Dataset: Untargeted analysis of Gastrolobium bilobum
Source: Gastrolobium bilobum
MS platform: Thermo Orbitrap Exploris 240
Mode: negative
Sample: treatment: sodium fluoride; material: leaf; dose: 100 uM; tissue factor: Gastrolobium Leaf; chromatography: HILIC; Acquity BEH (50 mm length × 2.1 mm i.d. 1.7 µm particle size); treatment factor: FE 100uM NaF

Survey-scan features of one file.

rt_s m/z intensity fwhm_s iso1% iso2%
114 244.9855 1.5e5 17 - -
114 117.0193 8.1e4 3 - -
114 195.0510 8.1e4 1 - -
114 146.0347 7.7e4 1 - -
114 230.9699 1.3e5 1 - -
114 536.8838 1.1e5 1 - -
114 530.8657 7.0e4 5 - -
114 187.8888 6.1e4 3 - -
114 189.8891 5.4e4 2 - -
115 346.1257 1.2e5 1 - -
115 664.8711 8.4e4 1 - -
115 289.9568 6.7e4 1 - -
115 657.3869 6.9e4 1 97 -
115 604.8712 6.1e4 2 - -
115 588.8976 5.8e5 2 15 -
115 724.8723 2.9e5 1 - -
115 690.8789 2.7e5 1 - -
115 758.8657 2.0e5 1 - -
115 792.8606 1.5e5 1 - -
115 826.8540 1.1e5 1 - -
115 691.3802 8.5e4 1 - -
115 656.8850 3.9e5 1 17 -
115 622.8916 1.7e5 1 - -
115 860.8477 1.0e5 1 - -
115 698.8660 6.7e4 1 - -
115 79.0176 5.5e4 2 - -
116 220.0826 2.9e5 1 18 -
116 507.1357 1.2e5 2 38 -
116 293.1243 9.3e4 2 - -
116 329.0879 3.6e5 2 - -
116 293.0491 2.2e5 2 - -
116 59.0138 1.5e5 1 - -
116 429.1613 6.9e4 1 - -
116 173.0454 5.8e4 2 - -
116 145.0142 5.3e4 2 - -
116 236.8304 5.2e4 10 - -
116 161.0455 5.0e5 2 13 -
116 101.0244 3.9e5 1 8 -
116 143.0350 2.2e5 1 - -
116 325.1141 1.9e5 2 - -
